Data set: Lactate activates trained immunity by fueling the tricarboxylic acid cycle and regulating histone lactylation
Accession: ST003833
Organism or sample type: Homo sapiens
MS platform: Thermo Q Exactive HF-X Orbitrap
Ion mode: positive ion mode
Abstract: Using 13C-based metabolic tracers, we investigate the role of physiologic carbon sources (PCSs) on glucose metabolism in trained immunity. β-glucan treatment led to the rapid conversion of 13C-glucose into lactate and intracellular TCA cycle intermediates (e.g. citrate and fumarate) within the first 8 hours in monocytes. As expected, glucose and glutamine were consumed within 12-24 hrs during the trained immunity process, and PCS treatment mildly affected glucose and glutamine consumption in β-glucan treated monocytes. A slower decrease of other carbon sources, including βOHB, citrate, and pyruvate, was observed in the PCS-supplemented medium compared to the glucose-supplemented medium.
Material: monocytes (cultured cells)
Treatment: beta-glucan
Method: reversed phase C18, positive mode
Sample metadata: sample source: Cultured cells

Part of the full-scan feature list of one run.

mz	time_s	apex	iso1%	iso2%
994.5260	438	7.8e3	-	-
750.5423	438	6.3e3	-	-
648.8815	439	1.7e4	73	-
910.9787	439	7.1e3	-	-
640.3221	440	1.4e5	55	10
654.3011	440	2.6e4	-	-
777.6930	440	1.6e4	-	-
966.1429	440	1.0e4	52	-
766.5361	440	9.9e3	-	-
769.3321	440	9.2e3	-	-
695.1119	440	7.3e3	-	-
873.7210	440	6.9e3	-	-
777.2214	440	1.5e4	-	-
965.9276	440	7.5e3	-	-
966.5016	440	8.0e3	-	-
848.1859	440	6.3e3	-	-
755.0538	441	6.6e3	-	-
908.1457	441	9.1e3	-	-
838.1537	441	8.8e3	131	-
788.4234	442	1.2e4	120	-
804.5516	442	1.1e4	63	-
910.6446	442	8.1e3	-	-
956.7512	442	7.0e3	64	-
912.5187	442	6.4e3	-	-
684.3995	442	5.3e4	73	-
719.9184	442	3.9e4	66	-
656.3172	442	2.9e4	34	-
773.4928	442	1.4e4	39	-
759.5720	442	1.3e4	-	-
780.6952	442	9.8e3	-	-
693.5493	442	8.1e3	-	-
778.9554	442	7.8e3	-	-
640.2902	442	7.3e3	-	-
695.3906	442	7.2e3	71	-
776.8200	442	7.2e3	-	-
966.2845	442	7.0e3	-	-
984.7583	442	6.8e3	186	-
1031.5748	442	6.6e3	-	-
969.1405	442	6.6e3	-	-
792.4242	442	5.3e4	84	-
803.4183	442	1.6e4	54	-
1030.9058	442	1.5e4	-	-
797.4013	442	1.3e4	60	-
985.0092	442	1.1e4	92	-
693.3485	442	9.6e3	-	-
838.4038	442	9.6e3	-	-
836.4635	442	9.1e3	83	-
789.9181	442	8.6e3	-	-
971.7810	442	6.5e3	-	-
690.3602	442	6.4e3	-	-
781.4329	443	7.0e4	85	-
1031.2401	443	1.2e4	-	-
907.9780	443	1.1e4	-	-
966.0001	443	8.2e3	-	-
904.8663	443	8.2e3	-	-
904.8000	443	6.7e3	-	-
866.4342	443	2.9e4	67	-
866.1833	443	1.6e4	152	-
802.6680	443	1.3e4	136	-
943.1394	443	1.2e4	144	-
970.4298	443	1.1e4	-	-
971.5695	443	1.1e4	-	-
1040.3840	443	8.9e3	-	-
995.1781	443	8.1e3	-	-
647.6856	443	8.0e3	-	-
906.8657	443	7.2e3	-	-
652.2831	443	6.1e3	-	-
857.0142	444	2.6e4	56	-
802.9191	444	2.3e4	38	-
780.5511	444	1.2e4	45	-
957.0012	444	9.8e3	-	-
906.9316	444	9.4e3	-	-
780.8383	444	8.6e3	-	-
910.9775	444	8.3e3	-	-
730.3671	444	7.9e3	-	-
1046.1512	444	7.7e3	-	-
1030.5733	444	6.8e3	-	-
966.2131	445	1.2e4	-	-
746.4030	445	8.8e3	-	-
781.1253	445	8.2e3	-	-
781.3774	445	7.9e3	-	-
719.3756	445	5.3e4	78	-
856.5130	445	2.8e4	-	-
749.5300	445	2.4e4	28	-
777.4217	445	9.2e3	-	-
1026.5364	445	9.1e3	104	-
858.5948	445	8.4e3	-	-
883.2059	445	6.6e3	-	-
831.5728	446	1.3e4	-	-
932.5018	446	9.8e3	-	-
932.7518	446	7.1e3	-	-
850.5595	446	6.9e3	-	-
966.0712	446	9.8e3	-	-
813.8728	446	7.7e3	-	-
746.0020	446	2.2e4	-	-
648.3142	446	1.4e4	-	-
746.2017	446	1.2e4	-	-
970.5027	446	6.6e3	-	-
780.6953	446	6.4e3	-	-
1046.5333	447	6.9e3	-	-
780.9814	447	6.7e3	-	-
932.0001	448	1.2e4	-	-
739.3233	448	9.3e3	-	-
778.8396	448	7.2e3	-	-
806.1443	448	4.5e4	59	-
805.8935	448	2.6e4	146	-
920.5431	448	1.3e4	-	-
645.3244	448	1.1e4	-	-
910.6435	448	1.0e4	56	-
995.0671	448	8.3e3	-	-
991.1668	448	9.0e3	-	-
906.9994	448	7.9e3	-	-
801.4413	449	1.5e4	107	-
932.2507	449	1.2e4	-	-
987.9009	449	1.0e4	-	-
987.7011	449	9.8e3	-	-
894.6771	449	8.2e3	-	-
910.8108	449	8.1e3	-	-
971.7819	449	7.1e3	-	-
765.5251	449	3.4e4	-	-
828.5514	449	3.4e4	-	-
644.3210	449	3.3e4	-	-
857.5854	449	1.8e4	-	-
745.8011	449	1.5e4	-	-
921.0443	449	1.4e4	58	-
987.5004	449	1.0e4	-	-
655.3045	449	9.4e3	-	-
908.3122	449	9.4e3	-	-
780.8386	449	8.4e3	-	-
991.5004	449	7.5e3	-	-
815.5389	449	7.1e3	-	-
987.3005	449	6.9e3	-	-
648.2963	449	6.4e3	-	-
994.0238	449	6.3e3	-	-
990.4980	450	9.7e3	140	-
705.4235	450	8.5e3	75	-
966.8873	450	7.6e3	-	-
643.3415	450	6.2e3	-	-
973.6686	451	1.7e4	53	-
746.6348	451	1.1e4	-	-
651.2775	451	1.1e4	-	-
755.3605	451	1.3e4	50	-
942.3521	451	6.8e3	-	-
901.5987	452	6.8e3	-	-
855.4426	452	6.8e3	-	-
966.6862	452	6.8e3	-	-
776.4600	453	1.8e4	94	-
837.9745	453	4.5e4	93	-
853.9434	453	1.1e4	69	46
967.0868	453	8.8e3	-	-
859.9568	453	8.5e3	98	-
970.3571	453	6.3e3	-	-
740.9424	454	3.1e4	87	-
848.9659	454	2.5e4	97	-
666.3055	454	1.8e4	-	-
792.4099	454	1.0e4	-	-
832.5837	455	2.7e4	49	-
642.3054	455	2.2e4	41	-
645.1578	455	1.8e4	37	-
642.3391	455	1.5e4	-	-
994.7333	455	1.3e4	-	-
839.4793	455	9.2e3	-	-
942.0654	455	8.8e3	-	-
652.8677	455	7.6e3	-	-
994.0258	455	7.1e3	-	-
706.3195	455	6.6e3	-	-
668.3769	455	6.5e3	-	-
786.5043	455	6.4e3	-	-
1045.0782	455	6.2e3	-	-
745.6009	456	8.2e3	-	-
784.5843	456	6.6e3	-	-
901.8678	456	6.2e3	-	-
668.3211	456	2.9e4	37	-
774.5427	456	2.7e4	-	-
995.1777	456	8.0e3	-	-
1045.6507	456	7.8e3	69	-
644.3940	456	4.6e4	38	-
856.5820	456	3.3e4	-	-
1047.8371	456	1.6e4	-	-
829.5540	456	1.6e4	-	-
646.3356	456	1.1e4	-	-
724.5277	456	8.3e3	-	-
813.8725	456	7.9e3	-	-
647.6857	456	6.9e3	-	-
1047.3899	456	6.9e3	-	-
1047.6146	458	1.7e4	96	-
778.4103	458	1.2e4	-	-
1043.9208	458	6.9e3	-	-
830.0721	458	6.6e3	-	-
769.1506	458	6.1e3	-	-
1047.7262	458	1.8e4	-	-
764.3564	458	1.4e4	-	-
778.6965	458	7.7e3	-	-
767.5412	458	6.3e3	-	-
807.6676	459	6.4e3	-	-
814.5104	459	9.1e3	-	-
943.0517	459	6.8e3	-	-
883.5264	460	1.8e4	120	-
762.4150	460	7.7e3	-	-
948.3668	460	9.9e3	-	-
